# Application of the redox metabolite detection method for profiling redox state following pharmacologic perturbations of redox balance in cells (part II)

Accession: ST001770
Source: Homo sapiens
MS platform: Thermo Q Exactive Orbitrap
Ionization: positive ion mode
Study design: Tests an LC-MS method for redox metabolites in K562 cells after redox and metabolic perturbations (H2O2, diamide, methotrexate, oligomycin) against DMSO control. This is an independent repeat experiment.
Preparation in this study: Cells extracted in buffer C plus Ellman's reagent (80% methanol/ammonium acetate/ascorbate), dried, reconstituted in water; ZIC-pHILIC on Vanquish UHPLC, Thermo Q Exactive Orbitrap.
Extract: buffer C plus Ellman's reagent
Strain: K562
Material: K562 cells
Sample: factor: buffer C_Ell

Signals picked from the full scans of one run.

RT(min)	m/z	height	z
11.12	589.044	1.4e6	1
11.20	74.096	3.6e6	-
11.23	175.144	1.8e6	1
11.31	350.155	7.0e6	1
11.31	225.016	1.2e6	-
11.31	127.039	1.1e6	1
11.34	427.095	1.0e7	1
11.34	305.097	1.0e7	1
11.34	375.114	4.3e6	1
11.34	148.060	2.8e6	1
11.34	327.079	2.6e6	1
11.34	283.018	1.6e6	1
11.34	449.077	1.1e6	1
11.38	242.641	4.4e6	2
11.41	203.150	7.1e6	1
11.41	277.102	2.0e6	1
11.81	613.158	7.8e6	1
11.81	635.141	1.3e6	1
11.85	307.083	2.2e6	2
11.96	502.002	5.6e6	1
11.96	506.945	1.6e6	1
12.00	484.975	9.2e6	1
12.00	263.087	2.6e6	1
12.07	249.071	1.3e6	1
12.11	184.073	1.4e7	-
12.11	506.958	1.3e6	1
12.11	259.021	1.1e6	1
12.14	276.195	3.2e6	1
12.18	322.992	4.6e6	1
12.18	341.003	2.2e6	1
12.18	362.985	1.5e6	1
12.18	210.061	1.3e6	1
12.25	189.160	4.8e6	1
12.29	215.016	2.1e6	1
12.32	483.991	3.7e6	1
12.40	709.934	1.0e6	-
12.58	116.071	5.9e6	1
12.58	133.097	4.4e6	1
12.58	115.087	1.7e6	1
12.58	710.077	1.0e6	-
12.61	161.128	1.2e6	-
12.69	118.086	2.4e6	-
12.76	243.965	1.5e6	1
12.83	161.128	4.7e6	1
13.01	405.009	1.4e6	1
13.05	523.998	2.4e6	1
13.23	137.071	1.1e7	-
13.34	147.113	1.8e6	-
13.38	130.086	1.7e6	-
13.52	137.071	2.8e7	1
13.52	118.086	2.6e6	-
13.52	169.095	1.2e6	-
13.56	358.200	2.5e6	1
13.56	714.725	1.1e6	-
13.59	147.113	2.5e7	1
13.59	130.086	1.2e7	1
13.59	246.181	2.3e6	1
13.63	155.127	1.2e6	-
13.67	322.076	6.9e6	1
13.67	344.058	2.6e6	1
14.07	118.086	1.9e6	-
14.07	175.109	1.3e6	-
14.10	175.127	2.2e6	-
14.10	175.111	1.5e6	-
14.14	349.230	1.2e7	1
14.14	130.097	1.5e6	1
14.17	175.119	3.0e8	1
14.17	371.212	4.6e6	-
14.17	158.092	2.5e6	1
14.17	523.342	1.7e6	1
14.21	176.116	4.3e6	-
14.21	185.127	2.1e6	-
14.21	116.071	1.2e6	-
14.25	386.206	5.1e6	1
14.32	197.101	2.8e6	-
14.32	175.111	1.5e6	-
14.46	74.096	3.3e6	-
14.46	118.086	2.2e6	-
14.68	189.134	1.5e6	1
14.72	118.086	2.3e6	-
15.52	118.086	2.6e6	-
15.52	339.264	1.1e6	-
17.46	74.096	2.3e6	-
17.79	74.096	2.8e6	-
18.19	146.165	1.2e6	-
18.33	74.096	2.7e6	-
18.84	128.948	1.3e6	-
18.88	129.957	2.1e6	-
18.95	128.953	2.1e8	-
18.95	234.917	7.8e7	1
18.95	274.910	6.6e7	1
18.95	340.881	3.9e7	1
18.95	168.946	2.7e7	-
18.95	380.874	2.5e7	1
18.95	446.845	2.2e7	1
18.95	486.838	1.2e7	1
18.95	552.810	1.1e7	1
18.95	424.864	9.2e6	1
18.95	402.882	8.1e6	1
18.95	530.828	5.1e6	1
18.95	208.938	4.9e6	-
18.95	508.846	4.8e6	1
18.95	296.917	4.7e6	1
18.95	658.773	4.5e6	1
18.95	636.791	4.2e6	1
18.95	592.802	3.9e6	1
18.95	614.809	3.7e6	1
18.95	570.846	3.6e6	1
18.95	486.864	3.4e6	1
18.95	252.928	3.3e6	-
18.95	698.791	3.3e6	1
18.95	314.902	3.0e6	-
18.95	464.882	2.8e6	-
18.95	654.828	2.7e6	1
18.95	74.096	2.6e6	-
18.95	720.774	2.5e6	1
18.95	358.892	2.2e6	1
18.95	782.773	1.9e6	1
18.95	526.883	1.7e6	-
18.95	764.737	1.7e6	-
18.95	632.846	1.5e6	-
18.95	698.764	1.5e6	1
18.95	130.958	1.4e6	-
18.95	435.854	1.4e6	-
18.95	742.756	1.3e6	-
18.95	826.738	1.3e6	-
18.95	738.810	1.2e6	-
18.95	716.828	1.2e6	-
18.95	541.819	1.2e6	-
18.95	822.792	1.1e6	-
18.95	499.827	1.1e6	-
18.98	318.899	9.7e6	1
18.98	592.828	3.9e6	1
18.98	676.809	2.9e6	1
18.98	804.757	1.7e6	1
18.98	128.958	1.7e6	-
18.98	420.866	1.4e6	-
18.98	548.865	1.4e6	-
18.98	234.077	1.4e6	-
18.98	380.899	1.3e6	-
18.98	128.957	1.3e6	-
18.98	128.948	1.2e6	-
18.98	393.863	1.2e6	-
19.02	354.894	1.2e6	-
19.45	250.891	1.1e6	-
19.49	144.927	4.3e6	1
19.56	282.839	1.1e6	-
19.60	160.901	8.4e6	1
19.63	216.867	1.2e6	-
19.67	298.813	2.0e6	1
19.74	94.930	8.2e6	-
19.74	316.785	1.6e6	1
19.74	414.743	1.1e6	-
19.78	176.875	4.0e7	1
19.78	314.787	4.8e6	-
19.78	232.841	2.8e6	-
19.78	276.831	1.8e6	1
19.78	370.753	1.3e6	-
19.78	376.787	1.3e6	1
19.78	96.928	1.3e6	-
19.85	94.930	8.2e6	-
19.85	250.050	2.1e6	1
